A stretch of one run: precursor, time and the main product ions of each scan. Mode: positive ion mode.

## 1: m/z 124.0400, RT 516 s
78.0402:47 80.0495:29 100.9385:39 118.0883:50 124.0393:999

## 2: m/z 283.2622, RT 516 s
86.0957:223 88.0412:251 104.1084:765 112.9933:234 113.9919:285 118.9211:274 136.9315:228 149.0113:274 154.9413:599 158.0378:228 162.9473:320 167.0458:337 180.9582:194 184.0737:999 190.9629:474 198.9736:525 199.2088:205 228.9769:588 246.9861:257 265.2449:314 275.9114:188 283.2637:268

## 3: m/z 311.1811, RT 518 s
97.0993:491 132.0042:526 154.9436:421 160.0256:526 184.0717:579 189.9635:491 190.9622:456 243.9390:491 247.2321:473 248.2476:491 249.2535:526 269.9712:543 272.0220:596 273.0121:579 278.1273:683 279.1093:701 283.1684:561 290.1560:438 291.1792:999 299.6773:508 307.6638:438 309.1324:631

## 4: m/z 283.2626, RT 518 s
81.0719:363 83.0871:363 139.0316:415 143.1112:376 149.0122:454 149.1292:389 154.9407:558 167.0390:428 171.0228:402 171.1373:467 184.0726:778 198.9621:532 228.9772:804 240.0297:778 243.9918:389 245.1400:402 247.0859:649 247.2426:791 252.1221:402 265.2535:999 266.2292:480 266.2555:921

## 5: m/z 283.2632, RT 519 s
77.0392:307 84.0918:406 99.0806:318 104.1070:384 129.0937:318 131.0000:384 135.8853:373 147.1032:395 153.1273:296 154.9444:538 157.1142:340 177.0072:384 184.0756:999 198.9721:406 208.9148:351 210.9693:318 213.9549:307 216.9790:999 228.9759:296 240.0866:406 247.2482:318 265.2542:439

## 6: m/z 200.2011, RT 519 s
176.9738:116 200.1997:999

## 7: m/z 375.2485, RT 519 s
107.0848:93 127.0364:90 134.8254:75 148.0247:69 175.0490:60 200.1786:81 206.1203:78 246.0734:111 255.1460:54 279.9964:57 295.1019:60 333.2663:63 334.2854:63 373.1700:66 373.2604:51 375.2465:999

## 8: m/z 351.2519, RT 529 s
123.1202:72 149.1364:46 172.9581:75 185.0624:55 192.9555:66 209.0048:34 293.0735:89 329.2054:52 331.1796:37 349.2281:63 349.2682:164 351.2482:999

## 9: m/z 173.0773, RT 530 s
84.9621:107 86.1005:133 92.9046:84 149.9394:69 153.9626:46 168.0275:95 173.0774:999

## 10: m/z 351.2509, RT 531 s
109.0959:23 117.0746:19 121.1008:22 126.0423:20 153.0018:19 163.1104:23 193.1190:28 197.1308:22 227.1985:27 230.1359:30 237.2164:23 254.2131:29 295.2816:25 300.9249:18 306.2791:19 307.1987:18 313.2963:23 325.2605:19 348.7403:53 349.2001:48 349.2539:100 351.2486:999

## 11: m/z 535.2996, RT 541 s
104.1069:159 112.9615:45 125.0991:23 176.9893:83 184.0733:312 185.0781:46 186.1501:24 195.0013:168 269.0369:25 339.2881:34 341.3031:154 342.3076:29 358.2573:25 361.2512:26 366.9169:34 443.2594:40 461.2724:35 490.2355:29 517.3038:29 520.3910:26 532.3474:29 535.3008:999

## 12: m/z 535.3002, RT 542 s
104.1077:177 124.9993:69 175.9815:53 176.9896:68 178.0009:53 184.0729:208 192.1176:48 195.0039:175 197.1220:43 206.1237:57 269.0338:57 337.2059:88 341.3056:172 361.2576:105 363.8152:43 374.1895:48 374.2558:192 374.7542:87 443.2488:68 445.8188:45 461.2642:84 535.3005:999

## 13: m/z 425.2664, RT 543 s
85.0298:53 117.0278:10 117.0725:10 131.0008:7 149.0159:14 184.0482:8 185.0517:8 208.0511:10 248.1386:14 250.1192:8 294.7617:9 351.2173:7 369.2986:9 369.3191:10 374.2522:26 374.7550:18 375.2408:9 377.0950:8 399.9279:8 409.3631:8 423.3066:11 425.2647:999

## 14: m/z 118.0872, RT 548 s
85.9480:51 96.5186:55 101.0612:108 118.0877:999

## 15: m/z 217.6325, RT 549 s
81.0735:152 81.8697:77 82.0675:58 95.0869:195 121.1052:156 129.0140:53 131.0021:419 133.1004:82 137.1350:72 149.0131:999 151.0146:75 164.9831:118 165.9872:60 167.0248:188 168.9943:60 170.9818:55 175.1496:63 193.1624:55 197.1212:814 206.1232:677 207.1241:147 215.1316:106

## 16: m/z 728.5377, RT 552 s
337.2041:68 374.2584:375 374.7606:159 375.2614:50 377.2658:999 378.2693:179 551.3985:270 551.8995:208 552.4000:71

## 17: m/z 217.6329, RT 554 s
79.0576:41 81.0713:133 82.0757:47 92.0594:69 95.0869:237 97.8594:49 98.9765:138 123.1151:41 131.0026:422 149.0123:768 167.0020:41 167.0237:361 193.7984:67 197.1175:999 197.2540:70 206.1247:863 216.1201:52

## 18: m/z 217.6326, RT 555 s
95.0872:90 99.0797:43 131.0026:370 133.0993:47 135.1153:47 149.0135:297 167.0228:172 197.1198:772 206.1258:999

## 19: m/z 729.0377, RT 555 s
337.2032:83 374.2595:398 374.7597:181 375.2619:55 377.2662:999 378.2703:191 551.3959:245 551.8982:191 552.4046:70

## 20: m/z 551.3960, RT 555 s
167.0212:51 197.1213:87 206.1247:117 243.1413:67 263.2355:63 337.2039:288 338.2059:66 374.2593:999 374.7583:639 375.2599:81

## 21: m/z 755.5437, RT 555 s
184.0741:116 377.2644:348 378.2688:71 386.2600:78 386.7617:76 398.2592:68 398.7588:51 401.2673:999 402.2685:235 575.4006:81 575.8973:50 576.4045:58

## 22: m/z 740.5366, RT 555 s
131.0015:122 149.0143:90 209.1198:319 263.2288:82 337.2072:82 337.2684:70 343.1916:122 374.2585:467 374.7594:239 375.2604:125 383.2462:202 383.7438:158 384.2400:105 386.2582:999 386.7623:487 387.2629:87 388.2541:106 551.3944:98 551.9008:97 561.3810:73 563.3964:746 563.8990:416

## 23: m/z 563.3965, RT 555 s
97.0650:52 119.0893:107 151.1517:59 181.1131:60 197.1232:75 206.1252:71 209.1200:505 218.1266:131 229.0341:53 337.2033:63 343.1956:114 361.2042:60 369.2185:57 374.2574:269 374.7609:134 383.2525:141 384.2462:187 386.2576:999 386.7611:456 387.2632:222 390.2722:53 563.3992:230

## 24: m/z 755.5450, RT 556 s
184.0731:88 209.1214:61 374.2627:44 377.2663:369 378.2666:80 386.2584:151 386.7642:46 398.2590:123 398.7549:88 399.2676:41 401.2676:999 402.2709:168 575.3964:68

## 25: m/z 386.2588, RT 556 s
119.0861:88 131.0027:183 136.9323:59 145.0014:74 147.1228:61 171.0061:59 195.1384:59 197.1271:69 209.0685:82 209.1211:114 218.1300:80 219.1225:57 245.2243:74 248.1501:74 263.2263:59 303.1677:69 337.2087:59 337.2771:69 343.1982:118 375.7592:93 384.2392:59 386.2578:999

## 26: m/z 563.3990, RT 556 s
95.0878:153 131.0004:134 139.0069:83 175.1514:97 209.1209:232 230.9923:78 245.2292:135 263.2295:85 343.2009:95 361.2092:88 374.2516:80 374.2850:94 374.7563:87 375.2538:125 383.2401:343 384.2387:82 385.7426:116 386.2588:999 386.7587:439 387.2626:104 560.3798:76 563.3978:328

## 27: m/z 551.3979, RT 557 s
131.0020:44 149.0121:101 197.1200:47 337.2048:187 355.2154:48 374.2595:999 374.7603:480 375.2603:157 551.3970:97

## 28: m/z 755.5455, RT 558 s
184.0738:146 337.2060:91 374.2556:55 377.2652:252 378.2680:119 386.2658:71 398.7687:53 401.2671:999 402.2670:108 575.3919:43 576.3989:56

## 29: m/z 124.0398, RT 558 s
123.0542:73 123.0920:184 124.0147:34 124.0392:999 124.0875:502

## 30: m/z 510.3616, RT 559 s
76.9463:61 135.1185:60 142.0283:790 147.1143:76 159.1203:46 160.1221:50 175.1453:56 317.2266:53 337.2102:52 338.3402:113 339.3500:73 341.3061:297 369.3401:908 370.3504:180 371.3511:50 374.2557:127 374.7606:53 377.2734:47 421.2745:48 492.3455:308 493.3348:46 510.3552:999

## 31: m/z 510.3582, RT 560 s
86.0686:73 104.0535:62 142.0269:999 143.0367:108 149.1231:68 159.1158:60 255.2375:79 257.2359:64 325.2338:62 341.3039:439 359.1898:60 368.2625:60 369.3481:955 370.3473:366 374.2580:99 408.3352:82 415.0959:82 449.2966:104 461.2216:137 492.3483:110 495.3085:71 510.3593:576

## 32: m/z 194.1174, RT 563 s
97.0632:73 120.0833:76 131.0061:68 134.0190:76 135.0458:291 149.0123:85 152.9153:85 152.9375:88 152.9755:62 170.9712:97 172.0395:38 175.1101:47 175.1524:76 194.1161:999

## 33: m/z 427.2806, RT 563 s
96.0881:75 96.9232:75 97.1028:107 123.1178:83 126.0382:101 128.0644:107 131.0006:164 226.9612:109 247.2402:95 248.1389:504 288.9034:83 319.1899:92 328.1577:81 337.2176:155 374.2606:345 374.7540:150 381.7677:89 384.2505:107 387.8408:92 393.2264:92 425.2712:363 427.2804:999

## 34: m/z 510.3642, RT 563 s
85.1029:105 97.0994:97 98.9873:92 142.0268:999 143.0311:79 153.0470:79 173.0205:74 175.1517:100 203.1798:87 209.0696:77 222.1272:72 338.3434:82 341.3074:478 342.3059:140 368.7662:74 369.3393:675 370.3494:100 371.3489:105 377.2603:125 393.2352:84 492.3420:199 495.1345:74

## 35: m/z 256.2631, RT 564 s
129.1641:58 135.1147:69 149.0162:50 152.9860:56 161.9872:101 173.1309:87 200.1189:77 209.1176:64 210.1234:156 237.1608:130 256.2618:999

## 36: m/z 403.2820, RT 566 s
116.0694:129 126.0345:244 128.0683:84 146.0444:173 176.9411:80 203.1821:142 231.1521:124 264.0740:93 289.1079:129 297.1683:89 307.1753:107 313.2030:173 328.0633:49 331.2176:164 337.2034:133 358.2347:93 370.1747:71 397.2313:67 401.2857:431 403.2795:999

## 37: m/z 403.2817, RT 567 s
117.1263:58 126.0331:18 127.0340:36 179.1796:34 208.0512:62 222.0545:41 224.0626:36 231.1374:31 236.1361:79 244.7286:64 295.1791:33 350.2567:77 350.7612:67 351.2662:31 354.8704:28 356.2354:43 359.2078:55 360.1978:22 384.2942:47 401.2767:221 401.7499:52 403.2809:999

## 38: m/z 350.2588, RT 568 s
83.0845:18 85.1035:22 112.0305:114 112.9943:29 121.0340:89 131.0014:50 149.0132:40 167.0190:30 223.0516:95 231.1422:170 239.2365:58 257.2534:17 295.1972:36 313.1774:21 313.2042:83 313.2723:41 314.2162:31 314.2851:62 331.2158:148 335.2125:19 348.2584:33 350.2592:999

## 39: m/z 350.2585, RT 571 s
85.0984:16 112.0294:198 121.0362:29 131.0022:39 149.0135:42 209.1153:17 223.0449:45 223.0886:17 231.1432:172 239.2323:34 240.1479:22 240.2425:24 284.7825:23 295.2014:19 313.2089:131 313.2527:27 314.2115:31 323.3246:16 331.2150:154 331.2867:18 335.2107:18 350.2575:999

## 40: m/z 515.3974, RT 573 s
112.0298:85 131.0030:78 223.0490:104 231.1446:197 313.2040:69 331.2167:64 350.2579:999 350.7597:361 351.2610:119 351.7543:58 475.3183:74 515.3936:99

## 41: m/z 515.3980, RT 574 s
112.0284:53 121.0327:91 223.0485:90 231.1448:147 331.2124:117 350.2585:999 350.7604:322 351.2588:82 387.2435:85 395.3642:50 475.3135:136 513.3642:44 515.3967:78

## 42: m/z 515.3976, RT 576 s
112.0291:77 142.0296:55 223.0490:152 231.1453:318 295.1938:43 313.2016:58 314.2081:42 331.2173:202 341.3010:40 350.2605:999 350.7588:409 351.2592:120 370.7654:53 387.2451:76 475.3175:62 515.3958:249

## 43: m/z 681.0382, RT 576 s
350.2582:124 350.7622:46 353.2658:999 354.2694:167 515.3965:80 515.8959:54

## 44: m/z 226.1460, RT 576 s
83.0884:154 85.1043:59 90.9789:84 95.0880:66 97.1016:43 98.9765:43 131.0016:188 139.9817:45 141.1663:61 149.0122:302 167.0211:307 184.0238:61 185.0351:45 194.1251:164 197.1589:43 203.1327:511 208.1666:52 212.0923:95 212.1357:999 221.2253:52

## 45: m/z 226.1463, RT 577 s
83.0891:54 84.0914:42 85.1024:40 112.9913:59 131.0038:515 133.0030:54 149.0123:354 151.1499:54 167.0220:251 169.0287:57 185.1199:107 190.0372:44 203.1305:595 212.1359:999 213.1412:101

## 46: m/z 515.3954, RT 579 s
112.0298:61 131.0027:41 223.0490:54 231.1426:167 295.1918:43 313.2062:92 331.2156:117 350.2578:999 350.7592:314 351.2652:111 387.2399:62 515.3971:158

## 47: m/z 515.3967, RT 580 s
112.0285:94 131.0025:80 223.0483:79 231.1448:170 240.1484:62 313.2044:98 331.2143:153 350.2578:999 350.7604:378 351.2620:46 359.2617:54 387.2400:119 515.3953:182

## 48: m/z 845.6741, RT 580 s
223.0493:71 231.1431:92 313.2087:80 331.2154:61 350.2584:883 350.7588:435 351.2611:126 359.7707:45 387.2436:70 405.2513:45 515.3992:999 515.9000:671 516.3994:123 516.9003:42 808.0016:69

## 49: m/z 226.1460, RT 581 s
85.1049:93 95.0881:186 109.1028:168 125.0686:108 131.0035:250 132.0067:112 149.0113:425 161.9463:134 167.0206:205 180.0179:97 194.1227:104 197.0501:97 203.1320:537 203.2369:149 206.0637:108 209.1583:108 211.1161:134 211.8340:157 212.1370:999 214.8211:160 221.1555:205 221.2238:138

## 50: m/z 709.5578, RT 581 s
353.2654:999 354.2706:187 377.2631:79 379.2813:881 380.2853:119 381.2884:45 540.9086:56

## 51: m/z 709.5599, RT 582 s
353.2665:999 354.2695:243 363.2660:50 379.2821:931 380.2858:229 528.4067:51 541.9161:40

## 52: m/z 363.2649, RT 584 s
82.0737:60 97.1004:70 112.0303:323 121.1042:64 122.0303:66 123.1200:62 131.0000:148 134.1070:54 149.0159:95 223.0481:216 231.1488:177 244.1527:78 303.1843:56 321.2131:62 329.2524:105 331.2162:200 332.2173:52 339.2214:235 340.2217:91 349.2868:51 357.2335:128 363.2652:999

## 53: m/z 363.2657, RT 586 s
95.0900:105 112.0297:100 140.9811:74 149.0144:82 167.0188:108 200.9953:85 217.0340:82 223.0486:360 231.1485:116 233.1134:87 240.1432:77 240.2501:98 244.1501:87 260.1277:100 283.0840:74 313.2125:100 329.2450:85 331.2152:177 339.2169:234 345.2434:77 357.2238:121 363.2659:999

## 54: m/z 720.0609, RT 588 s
112.0267:132 184.0745:109 223.0451:205 244.1495:229 339.2213:314 361.1660:370 363.1770:124 363.2661:636 363.7674:555 364.2685:134 365.2681:175 367.1915:176 376.2737:818 376.7782:436 385.7639:141 386.2614:200 541.4161:957 541.9102:999 542.4129:383 554.4240:421 554.9250:212 717.5336:136

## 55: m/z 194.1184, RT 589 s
79.0574:49 95.0840:82 107.0900:63 120.0839:65 135.0463:102 136.0464:49 136.0878:80 137.0518:114 150.0652:75 150.1150:68 153.0819:109 154.0112:46 181.1051:70 194.1199:999

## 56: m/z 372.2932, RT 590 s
81.0715:67 83.0875:50 97.0649:54 97.1006:39 121.1038:53 123.1161:38 247.2414:40 265.2505:132 268.2989:133 283.2427:44 326.2899:103 327.2892:50 339.2231:41 339.2885:54 350.2564:53 350.7566:70 355.2650:87 358.3022:43 370.2312:43 370.2973:99 370.3621:78 372.2922:999

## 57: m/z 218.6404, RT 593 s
79.0576:52 81.0745:68 95.0883:76 109.1023:54 114.9801:57 131.0038:345 132.0021:57 134.0820:50 149.0120:298 163.9914:54 167.0212:90 171.0174:40 197.1279:90 198.1294:319 207.0855:71 207.1312:999 208.1349:59 216.1434:111

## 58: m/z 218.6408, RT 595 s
80.0600:75 98.9749:55 100.9884:64 109.1037:142 112.1257:79 112.9876:64 121.0946:48 131.0031:434 132.0038:116 139.1136:50 149.0128:335 150.9351:61 168.0280:79 185.0399:59 197.8065:72 198.1265:83 206.8924:68 207.1324:999 208.1372:59 216.1364:66 216.8239:85 217.1033:241

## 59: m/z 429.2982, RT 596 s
120.0831:171 121.0870:40 122.0274:39 126.0306:31 129.0702:37 149.0146:106 166.0841:277 174.9995:57 232.1701:34 245.0930:33 274.1489:54 335.2383:31 339.2266:52 343.1984:36 376.2618:132 376.7666:144 395.2444:43 426.7043:31 427.1468:55 427.2425:55 427.2943:165 429.2962:999

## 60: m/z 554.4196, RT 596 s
149.0095:44 244.1476:168 253.1526:42 339.2222:214 340.2230:99 357.2316:111 376.2735:999 376.7747:416 377.2744:160 554.4221:318

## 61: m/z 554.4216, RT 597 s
149.0148:45 244.1507:64 339.2195:131 357.2286:53 376.2744:999 376.7769:376 377.2741:98 554.4197:127

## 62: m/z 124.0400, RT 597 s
123.0546:97 123.0894:49 124.0386:910 124.0876:999

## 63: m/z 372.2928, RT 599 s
81.0718:68 88.0412:51 95.0868:37 109.1017:60 121.1028:40 265.2488:91 268.3043:211 269.3012:45 283.2495:35 298.1928:33 311.2911:55 321.1995:34 326.2862:100 339.2236:210 339.2934:76 340.3061:37 355.2730:54 357.2523:54 357.2939:66 358.2953:50 370.2891:41 372.2914:999

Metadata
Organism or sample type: Mus musculus
Acquired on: maXis
Sample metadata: material: feces; antibiotics: none; treatment: high-fat diet; extract: ethanol-water (9:1); genotype: Iga knockout; health: SI, NASH, obese, no IgA; method: reverse phase C18, ESI positive, maXis Impact HD; strain: C57Bl/6; time: 11 months
Title: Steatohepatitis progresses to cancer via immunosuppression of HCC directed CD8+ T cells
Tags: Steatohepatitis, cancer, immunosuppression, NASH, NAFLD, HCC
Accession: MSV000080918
